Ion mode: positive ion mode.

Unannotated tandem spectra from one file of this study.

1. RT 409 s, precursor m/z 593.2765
593.277 [100]
533.257 [17]
310.311 [4]

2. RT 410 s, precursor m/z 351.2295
90.977 [100]
80.948 [85]
230.140 [40]

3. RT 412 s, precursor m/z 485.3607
485.360 [100]

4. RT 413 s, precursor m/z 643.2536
91.889 [100]

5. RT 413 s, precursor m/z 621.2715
621.271 [100]
561.251 [62]
533.256 [9]
91.887 [9]

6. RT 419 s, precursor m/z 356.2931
356.292 [100]

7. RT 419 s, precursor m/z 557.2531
557.254 [100]
95.086 [13]
81.070 [4]

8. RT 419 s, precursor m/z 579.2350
579.235 [100]

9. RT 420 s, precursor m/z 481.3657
481.366 [100]
345.238 [66]
89.060 [15]
64.978 [15]

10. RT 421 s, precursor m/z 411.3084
411.308 [100]
345.238 [42]
343.222 [23]

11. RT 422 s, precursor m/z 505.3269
505.327 [100]
341.243 [66]

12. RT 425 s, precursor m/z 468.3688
90.977 [100]
128.954 [58]

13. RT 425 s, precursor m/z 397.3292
397.330 [100]
147.117 [16]
95.086 [15]
161.133 [12]
109.101 [12]
81.070 [10]
175.149 [10]
149.133 [10]
135.117 [10]
69.070 [8]
71.086 [8]
57.070 [7]
107.086 [7]
255.211 [7]

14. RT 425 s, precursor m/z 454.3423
454.343 [100]
305.281 [9]
172.050 [7]

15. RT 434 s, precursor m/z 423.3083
423.309 [100]
90.977 [11]
158.964 [6]

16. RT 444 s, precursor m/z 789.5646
397.272 [100]

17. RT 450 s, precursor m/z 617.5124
321.240 [100]

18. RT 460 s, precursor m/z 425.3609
425.361 [100]

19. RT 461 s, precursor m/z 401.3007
401.301 [100]
62.982 [3]
90.977 [1]

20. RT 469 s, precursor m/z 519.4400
519.441 [100]
319.261 [32]

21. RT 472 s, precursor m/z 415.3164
415.317 [100]

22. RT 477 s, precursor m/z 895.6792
81.070 [100]
95.086 [84]
93.070 [66]
107.086 [44]
79.055 [38]
121.102 [30]
55.055 [27]

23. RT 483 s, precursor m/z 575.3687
209.055 [100]
475.353 [84]
476.355 [23]

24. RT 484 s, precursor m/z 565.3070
429.332 [100]
226.952 [57]
90.977 [41]
158.964 [35]
430.335 [27]
310.311 [5]
282.280 [5]
362.926 [4]

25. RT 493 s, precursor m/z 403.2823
403.282 [100]
125.021 [7]

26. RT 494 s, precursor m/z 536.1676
299.062 [100]
149.045 [44]
281.052 [35]
167.056 [34]
73.047 [24]
300.063 [22]
91.058 [19]
344.977 [12]
239.096 [8]
221.085 [8]
282.052 [8]
415.038 [7]
301.059 [7]
225.043 [7]
